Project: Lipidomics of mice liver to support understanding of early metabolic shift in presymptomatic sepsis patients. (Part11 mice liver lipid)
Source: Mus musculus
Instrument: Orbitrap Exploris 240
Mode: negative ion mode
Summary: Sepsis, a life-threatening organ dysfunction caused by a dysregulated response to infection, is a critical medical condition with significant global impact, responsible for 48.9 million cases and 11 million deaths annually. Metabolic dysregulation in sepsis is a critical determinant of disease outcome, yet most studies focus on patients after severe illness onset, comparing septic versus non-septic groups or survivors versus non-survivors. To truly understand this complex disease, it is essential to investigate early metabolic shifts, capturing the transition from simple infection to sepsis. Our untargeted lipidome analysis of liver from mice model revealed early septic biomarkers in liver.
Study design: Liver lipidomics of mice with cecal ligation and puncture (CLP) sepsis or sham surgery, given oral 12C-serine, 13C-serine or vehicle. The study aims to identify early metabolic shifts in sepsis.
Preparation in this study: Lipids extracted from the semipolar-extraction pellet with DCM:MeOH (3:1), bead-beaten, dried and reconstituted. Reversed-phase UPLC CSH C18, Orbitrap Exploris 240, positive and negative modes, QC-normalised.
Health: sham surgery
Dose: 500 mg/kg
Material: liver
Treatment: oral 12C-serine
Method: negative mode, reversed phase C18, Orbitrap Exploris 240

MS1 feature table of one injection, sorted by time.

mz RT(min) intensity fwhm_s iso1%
1100.088 10.14 1.8e5 10 -
1102.087 10.14 1.4e5 13 -
806.104 10.16 7.5e5 9 -
1079.187 10.16 4.7e5 12 98
950.524 10.16 3.5e5 16 -
889.553 10.16 2.7e5 14 77
945.573 10.16 2.5e5 12 57
1004.169 10.16 2.5e5 14 -
1034.554 10.16 2.4e5 18 -
1018.511 10.16 2.2e5 16 62
1128.169 10.16 2.1e5 12 -
801.127 10.16 1.6e5 11 70
1007.164 10.17 7.4e5 14 88
847.581 10.17 4.9e5 13 48
921.150 10.17 4.8e5 8 -
923.150 10.17 3.1e5 9 -
1002.173 10.17 2.5e5 14 -
1091.509 10.17 1.9e5 14 -
983.548 10.17 1.7e5 14 61
1012.558 10.17 1.7e5 12 -
1083.185 10.17 1.6e5 10 -
1044.510 10.17 1.5e5 16 -
939.161 10.17 1.3e5 9 80
967.569 10.18 5.1e5 15 -
1096.524 10.18 3.4e5 19 55
1158.495 10.18 2.1e5 17 -
916.563 10.18 1.4e5 13 -
952.521 10.18 1.3e5 16 -
717.527 10.19 6.2e5 16 -
235.926 10.19 2.6e5 3 -
239.949 10.19 2.2e5 3 -
225.897 10.19 2.2e5 3 -
215.868 10.19 1.8e5 3 -
966.506 10.19 1.5e5 14 69
1127.167 10.20 2.5e5 11 -
1129.169 10.20 1.9e5 12 65
784.511 10.21 2.0e5 9 33
957.120 10.21 1.9e5 12 -
1159.499 10.21 1.3e5 17 -
1045.518 10.21 1.3e5 16 -
1226.481 10.22 1.3e5 19 -
953.122 10.23 7.9e5 12 84
1164.513 10.23 1.3e5 20 61
718.529 10.24 1.7e5 14 -
306.937 10.24 1.3e5 16 -
935.111 10.25 3.0e5 10 -
228.960 10.25 2.4e5 49 -
254.957 10.25 1.6e5 9 -
1140.155 10.26 4.5e5 8 81
1139.154 10.26 3.8e5 10 -
1090.159 10.26 2.1e5 7 72
924.594 10.26 2.0e5 16 -
1063.137 10.28 2.8e5 9 74
221.842 10.28 2.1e5 9 -
205.840 10.28 1.3e5 11 -
219.845 10.29 2.9e5 9 -
936.112 10.29 2.9e5 13 93
1187.135 10.29 2.2e5 8 114
1061.139 10.29 2.1e5 9 106
207.837 10.29 1.3e5 9 -
1089.160 10.30 2.2e5 7 -
440.889 10.31 2.2e5 16 -
242.943 10.32 4.0e5 12 -
920.185 10.32 3.1e5 6 58
938.109 10.32 1.8e5 14 -
917.185 10.33 9.8e5 6 77
372.901 10.33 1.9e5 14 -
928.080 10.34 2.0e5 5 75
310.931 10.34 1.9e5 10 -
378.918 10.34 1.5e5 12 -
926.080 10.34 1.4e5 7 83
996.081 10.34 1.4e5 8 -
508.876 10.34 1.3e5 10 -
903.152 10.35 4.2e5 6 70
977.161 10.35 3.5e5 6 85
1024.199 10.36 1.8e5 11 -
943.185 10.37 2.7e5 9 72
1142.083 10.37 1.7e5 3 76
972.204 10.37 1.4e5 5 -
1119.137 10.38 6.0e5 20 -
997.081 10.38 1.5e5 6 91
1067.220 10.39 2.4e5 5 -
892.484 10.39 2.2e5 16 -
1071.218 10.39 2.2e5 3 -
1070.146 10.39 1.4e5 3 -
1085.128 10.41 1.1e6 10 97
727.107 10.41 7.4e5 11 -
1101.213 10.41 6.5e5 21 -
1148.197 10.41 4.0e5 20 -
1174.151 10.41 2.6e5 16 -
1110.179 10.41 1.8e5 7 -
1100.458 10.41 1.8e5 19 -
1095.443 10.41 1.6e5 5 -
728.109 10.42 5.6e5 10 -
729.106 10.42 4.5e5 6 52
1121.135 10.42 1.8e5 18 -
508.122 10.42 1.6e5 7 -
1071.151 10.42 1.6e5 5 -
995.078 10.42 1.4e5 6 -
982.461 10.42 1.3e5 4 -
461.116 10.43 7.2e5 8 37
748.136 10.43 5.1e5 10 34
1028.144 10.43 3.9e5 8 -
969.184 10.43 3.6e5 8 -
826.496 10.43 3.4e5 15 -
1164.122 10.43 3.3e5 18 -
891.193 10.43 2.4e5 10 60
1131.123 10.43 2.0e5 7 -
1030.168 10.43 1.6e5 3 -
1155.135 10.43 1.5e5 4 -
824.497 10.44 5.9e5 16 -
865.509 10.44 4.0e5 13 -
970.501 10.44 3.8e5 16 61
1013.200 10.44 3.4e5 8 69
928.514 10.44 3.3e5 16 -
1094.441 10.44 3.2e5 16 -
1137.245 10.44 3.1e5 16 -
1033.473 10.44 3.0e5 18 -
818.592 10.44 1.5e5 6 -
902.513 10.45 1.1e6 16 57
507.121 10.45 3.9e5 10 -
1120.136 10.45 3.5e5 11 -
201.071 10.45 3.4e5 11 -
918.486 10.45 2.8e5 14 60
889.195 10.45 2.7e5 10 -
1168.118 10.45 2.5e5 18 -
1177.155 10.45 2.2e5 16 -
911.465 10.45 1.9e5 7 -
227.496 10.45 1.8e5 13 -
421.226 10.45 1.7e5 18 -
671.099 10.45 1.6e5 9 -
894.484 10.45 1.6e5 6 -
377.273 10.45 1.3e5 32 -
1053.248 10.46 1.2e6 13 62
316.075 10.46 4.8e5 10 -
880.520 10.46 4.5e5 14 68
390.095 10.46 3.6e5 8 -
1048.238 10.46 3.3e5 10 -
890.197 10.46 2.8e5 8 -
900.518 10.46 2.5e5 14 -
970.194 10.46 2.5e5 10 -
913.481 10.46 1.5e5 15 -
653.088 10.46 1.2e5 8 -
317.072 10.46 1.2e5 11 -
864.506 10.47 8.7e5 13 -
789.144 10.47 5.2e5 8 58
898.503 10.47 5.1e5 12 -
803.196 10.47 2.6e5 10 69
1027.440 10.47 2.5e5 10 -
887.486 10.47 2.3e5 13 -
980.458 10.47 2.2e5 13 73
892.607 10.47 2.2e5 7 -
256.567 10.47 1.9e5 10 -
1017.295 10.47 1.8e5 10 -
509.119 10.47 1.4e5 5 -
965.488 10.48 7.8e5 16 -
1027.365 10.48 4.2e5 10 -
1060.232 10.48 2.4e5 15 92
1043.178 10.48 1.8e5 7 72
1151.128 10.48 1.6e5 15 -
953.471 10.48 1.5e5 8 -
744.545 10.48 1.3e5 14 -
1010.476 10.48 1.2e5 15 90
850.501 10.49 5.2e5 13 76
1026.109 10.49 4.4e5 11 100
1027.107 10.49 4.2e5 11 63
203.074 10.49 4.1e5 11 -
825.501 10.49 2.8e5 18 -
829.534 10.49 2.8e5 11 61
1079.175 10.49 2.3e5 17 -
948.456 10.49 1.7e5 16 -
343.994 10.49 1.3e5 8 -
298.046 10.50 7.8e5 7 -
203.087 10.50 7.5e5 12 -
1032.470 10.50 5.4e5 16 -
886.483 10.50 3.8e5 16 -
1122.138 10.50 2.9e5 5 -
805.195 10.50 1.9e5 7 -
1153.131 10.50 1.9e5 17 -
256.817 10.50 1.9e5 9 -
256.317 10.50 1.5e5 12 -
315.058 10.50 1.4e5 7 -
929.519 10.50 1.4e5 8 -
299.044 10.51 5.7e5 8 -
1026.367 10.51 4.2e5 9 -
1176.153 10.51 3.2e5 16 -
904.520 10.51 2.3e5 16 -
1059.231 10.51 2.1e5 14 -
1022.448 10.51 1.2e5 9 -
966.490 10.53 2.8e5 14 -
951.143 10.53 2.5e5 9 77
882.523 10.53 1.6e5 6 -
801.126 10.53 1.3e5 10 -
1046.240 10.54 1.1e6 14 47
1022.213 10.54 4.9e5 20 -
1050.252 10.54 3.4e5 12 -
954.457 10.54 2.9e5 16 -
948.507 10.54 2.5e5 13 68
970.440 10.54 2.1e5 14 -
729.177 10.54 1.6e5 12 -
1165.202 10.54 1.6e5 12 -
827.498 10.54 1.6e5 12 -
901.521 10.54 1.6e5 9 -
227.492 10.54 1.5e5 7 -
742.539 10.55 7.8e5 20 50
1123.134 10.55 1.8e5 7 -
893.488 10.55 1.4e5 5 -
909.473 10.55 1.2e5 6 -
810.525 10.55 1.2e5 7 -
1138.246 10.56 3.0e5 9 -
1149.198 10.56 2.6e5 19 -
1071.217 10.56 2.5e5 12 -
1082.178 10.56 1.9e5 12 -
1139.142 10.56 1.3e5 7 -
596.102 10.57 8.2e5 9 60
1139.232 10.57 3.7e5 8 -
641.107 10.57 3.6e5 8 61
1175.153 10.57 2.5e5 16 -
1162.429 10.57 1.9e5 18 -
593.122 10.57 1.4e5 4 -
982.461 10.57 1.3e5 5 -
595.101 10.58 1.1e6 9 -
1029.166 10.58 2.9e5 5 -
1102.213 10.58 2.7e5 20 -
1169.119 10.58 1.7e5 5 -
891.178 10.58 1.4e5 6 -
953.469 10.58 1.3e5 5 -
1145.198 10.59 6.5e5 10 96
1069.218 10.60 4.2e5 20 87
860.541 10.60 2.6e5 10 62
643.105 10.60 1.8e5 6 54
981.468 10.60 1.5e5 6 -
1109.184 10.60 1.3e5 9 -
1165.122 10.61 4.0e5 18 103
1140.230 10.61 2.7e5 20 74
1068.221 10.62 2.7e5 21 -
1067.220 10.62 2.2e5 9 -
1081.178 10.62 1.9e5 15 -
922.513 10.62 1.8e5 8 53
943.184 10.62 1.8e5 7 75
1011.201 10.63 3.9e5 10 -
1163.203 10.63 1.3e5 12 103
1013.199 10.64 3.4e5 10 57
970.193 10.64 2.0e5 9 54
968.193 10.66 4.8e5 13 -
875.145 10.66 3.8e5 11 82
878.137 10.66 2.2e5 10 -
879.128 10.66 1.8e5 10 52
978.164 10.66 1.3e5 7 -
965.195 10.67 9.3e5 12 96
1003.168 10.67 1.3e5 10 73
893.155 10.68 9.9e5 11 88
1012.202 10.68 3.1e5 11 -
1111.106 10.68 2.0e5 24 -
1142.084 10.68 1.7e5 13 69
803.105 10.69 3.6e5 10 74
877.139 10.69 3.0e5 12 -
1129.179 10.70 2.3e5 14 55
868.606 10.74 1.3e5 15 -
776.340 10.88 1.6e5 10 42
880.606 10.89 3.2e5 13 52
977.152 10.89 2.6e5 11 86
891.176 10.89 2.2e5 9 79
743.139 10.90 5.9e5 10 75
777.473 10.90 1.9e5 9 45
802.127 10.90 1.3e5 11 68
778.338 10.91 1.4e5 11 41
878.513 10.92 2.8e5 13 -
800.497 10.92 1.7e5 12 38
1008.471 10.92 1.5e5 13 67
801.126 10.92 1.5e5 10 -
271.007 10.92 1.4e5 25 -
256.955 10.93 1.2e6 36 -
810.526 10.93 9.0e5 12 49
493.242 10.93 7.5e5 23 31
924.594 10.93 6.5e5 13 57
872.496 10.93 5.1e5 12 50
940.484 10.93 3.6e5 12 43
818.591 10.93 3.4e5 15 49
956.120 10.93 2.3e5 11 60
306.937 10.93 1.4e5 22 -
1131.132 10.94 2.3e5 10 112
1054.552 10.94 2.1e5 14 56
221.025 10.95 7.0e5 23 8
299.002 10.95 5.5e5 28 7
953.122 10.95 5.1e5 12 90
986.564 10.95 3.4e5 13 55
846.577 10.95 2.0e5 13 58
346.018 10.96 3.5e5 21 -
221.842 10.96 3.1e5 141 -
228.960 10.96 2.0e5 35 -
502.138 10.96 1.4e5 29 25
840.506 10.96 1.3e5 12 -
879.516 10.96 1.3e5 13 -
1071.167 10.97 5.9e5 10 94
992.581 10.97 2.0e5 13 59
1089.160 10.97 1.9e5 26 93
607.328 10.97 1.5e5 25 42
1139.154 10.99 3.0e5 15 97
252.997 10.99 2.2e5 23 -
1063.136 10.99 2.2e5 19 -
1061.138 11.00 1.6e5 21 103
254.957 11.00 1.3e5 35 -
750.544 11.01 4.5e5 11 49
261.892 11.01 1.3e5 139 -
774.544 11.02 4.3e5 11 44
341.049 11.02 3.8e5 150 14
1088.159 11.02 1.7e5 25 -
204.974 11.02 1.6e5 110 -
882.620 11.02 1.2e5 18 61
1064.137 11.03 1.4e5 19 85
769.558 11.04 2.1e5 13 -
219.845 11.06 4.4e5 143 -
790.596 11.11 1.9e5 17 46
249.978 11.12 6.6e5 3 -
235.926 11.12 5.2e5 3 -
239.949 11.12 3.8e5 3 -
215.868 11.12 3.6e5 3 -
225.897 11.12 3.3e5 3 -
217.865 11.12 2.2e5 3 -
229.920 11.12 2.1e5 3 -
231.931 11.12 1.9e5 3 -
352.854 11.12 1.9e5 5 -
1025.162 11.15 1.2e6 24 99
1187.136 11.15 2.2e5 22 103
1190.135 11.15 1.5e5 24 61
1198.030 11.17 1.4e5 12 71
1189.136 11.19 2.2e5 23 -
844.607 11.20 1.5e5 18 57
868.607 11.24 3.2e5 14 56
1071.168 11.28 2.3e5 13 -
352.853 11.30 1.6e5 3 -
225.897 11.30 1.4e5 3 -
239.949 11.30 1.3e5 3 -
1073.167 11.32 2.3e5 11 60
978.019 11.36 1.7e5 9 73
743.139 11.39 1.2e6 11 70
949.158 11.39 2.5e5 11 82
977.153 11.40 1.0e6 11 85
988.046 11.40 6.0e5 10 68
986.048 11.40 4.7e5 11 78
998.076 11.40 2.6e5 11 56
996.077 11.40 2.3e5 11 84
980.016 11.40 1.4e5 9 50
951.157 11.42 2.0e5 11 53
861.183 11.43 1.4e5 11 -
815.178 11.44 1.3e5 11 73
205.840 11.52 3.1e5 45 -
207.837 11.52 2.9e5 91 -
800.341 11.52 1.5e5 11 45
255.822 11.52 1.4e5 143 -
200.859 11.56 1.7e5 4 -
780.555 11.58 3.5e5 15 -
802.338 11.58 1.3e5 11 50
781.558 11.61 1.7e5 14 28
844.607 11.70 4.3e5 15 50
792.554 11.71 2.9e5 13 48
953.121 11.71 1.4e5 17 -
768.554 11.79 1.2e6 12 49
1026.162 11.80 7.8e5 17 93
836.541 11.80 1.5e5 13 -
750.544 11.93 4.7e5 13 47
882.622 11.93 1.5e5 15 49
200.859 11.99 2.8e5 5 -
906.622 12.01 2.0e5 14 61
829.643 12.03 3.6e5 14 56
803.628 12.03 1.7e5 15 52
1138.064 12.07 1.8e5 11 80
1101.089 12.07 1.8e5 9 107
1092.060 12.07 1.6e5 11 87
1100.088 12.07 1.6e5 9 -
1137.067 12.07 1.3e5 11 -
780.554 12.08 5.3e5 12 55
1024.179 12.08 1.2e5 13 -
1003.170 12.09 4.4e5 11 64
965.195 12.09 4.1e5 13 94
1079.188 12.09 3.9e5 11 86
1001.172 12.09 3.7e5 11 95
1028.185 12.09 3.7e5 8 87
893.155 12.09 3.2e5 11 80
1099.169 12.09 1.7e5 11 102
1136.066 12.10 1.3e5 12 -
1127.169 12.11 5.2e5 13 95
806.591 12.16 2.8e5 14 47
954.122 12.18 1.2e5 16 -
1025.162 12.19 8.5e5 15 103
1029.159 12.25 2.5e5 11 -
1116.212 12.27 1.3e5 12 87
1153.187 12.28 1.3e5 12 67
1231.191 12.29 1.7e5 13 95
249.978 12.38 6.5e5 3 -
235.926 12.38 5.7e5 3 -
215.868 12.38 4.0e5 3 -
239.949 12.38 3.9e5 3 -
225.897 12.38 3.6e5 3 -
217.866 12.38 2.6e5 3 -
231.932 12.38 2.4e5 3 -
229.921 12.38 2.2e5 3 -
766.539 12.38 1.3e5 3 40
231.917 12.38 1.3e5 3 -
